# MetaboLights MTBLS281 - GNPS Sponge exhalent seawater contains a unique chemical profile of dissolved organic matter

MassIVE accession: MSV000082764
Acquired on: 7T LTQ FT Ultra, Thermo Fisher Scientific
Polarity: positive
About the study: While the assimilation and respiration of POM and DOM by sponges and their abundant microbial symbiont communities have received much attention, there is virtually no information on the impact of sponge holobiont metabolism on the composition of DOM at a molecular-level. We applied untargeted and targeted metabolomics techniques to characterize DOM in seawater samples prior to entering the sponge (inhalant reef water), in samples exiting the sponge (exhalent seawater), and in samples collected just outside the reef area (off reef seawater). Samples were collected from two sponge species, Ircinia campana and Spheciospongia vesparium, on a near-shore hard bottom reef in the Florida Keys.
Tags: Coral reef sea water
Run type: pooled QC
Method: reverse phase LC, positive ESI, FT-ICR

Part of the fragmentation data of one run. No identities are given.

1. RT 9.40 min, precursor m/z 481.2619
463.1368 = 100
464.0863 = 40
462.2143 = 37
436.1059 = 18
419.2090 = 11
471.6823 = 9
438.3200 = 8
445.0110 = 8
437.0067 = 7
427.1628 = 5

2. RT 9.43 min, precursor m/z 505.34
460.1411 = 100
487.0950 = 53
459.2105 = 31
488.1833 = 24
461.3178 = 8
496.5486 = 8
469.1967 = 6
177.2222 = 6
443.2246 = 5
477.2631 = 4

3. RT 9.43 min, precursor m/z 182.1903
164.9178 = 100
152.9101 = 49
100.0364 = 37
141.9326 = 29
100.9756 = 29
122.9400 = 16
83.0005 = 8
155.0313 = 6
136.8585 = 4
96.0734 = 4

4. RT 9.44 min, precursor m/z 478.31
460.2599 = 100
461.1440 = 38
443.3514 = 12
434.3325 = 10
469.1310 = 9
459.7055 = 8
433.7246 = 8
435.2604 = 6
402.3012 = 4
442.3390 = 4

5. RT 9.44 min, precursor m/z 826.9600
809.1191 = 100
808.1057 = 66
783.4104 = 25
566.1391 = 21
747.6021 = 20
759.5191 = 19
764.6339 = 18
603.6643 = 17
790.6687 = 16
775.1746 = 16

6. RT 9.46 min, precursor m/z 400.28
382.0627 = 100
383.0429 = 44
229.0108 = 26
260.2006 = 26
356.0952 = 20
364.9275 = 19
172.1272 = 13
363.9863 = 12
338.2830 = 12
355.0828 = 12

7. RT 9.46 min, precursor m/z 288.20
270.0754 = 100
242.1707 = 35
200.0719 = 27
271.1386 = 15
198.2005 = 10
260.0540 = 9
172.1368 = 9
243.1675 = 9
134.0203 = 7
214.2058 = 7

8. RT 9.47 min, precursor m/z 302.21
284.1398 = 100
284.9694 = 56
244.0842 = 32
256.0657 = 28
258.2438 = 20
257.2384 = 15
246.2214 = 11
228.1440 = 10
242.2206 = 10
230.1379 = 9

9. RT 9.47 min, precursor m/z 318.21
214.0931 = 100
300.1602 = 54
318.2139 = 45
301.1490 = 23
172.0972 = 13
274.2624 = 10
272.1766 = 7
290.2686 = 5
228.2263 = 5
256.2288 = 4

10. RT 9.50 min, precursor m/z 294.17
276.1708 = 100
252.0746 = 73
277.0670 = 22
248.2891 = 13
262.0836 = 10
258.0259 = 8
119.0134 = 7
117.0397 = 7
238.1068 = 7
233.9994 = 6

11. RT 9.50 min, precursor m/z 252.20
234.0576 = 100
192.1663 = 16
206.1366 = 15
208.0647 = 9
149.0537 = 9
168.1413 = 9
207.1344 = 9
177.9943 = 9
157.0412 = 6
205.1570 = 6

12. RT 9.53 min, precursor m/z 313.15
296.1628 = 100
295.0586 = 32
166.0024 = 26
149.0811 = 16
148.1184 = 4
277.1430 = 3
249.2036 = 2
143.0007 = 2
223.1669 = 2
269.7491 = 2
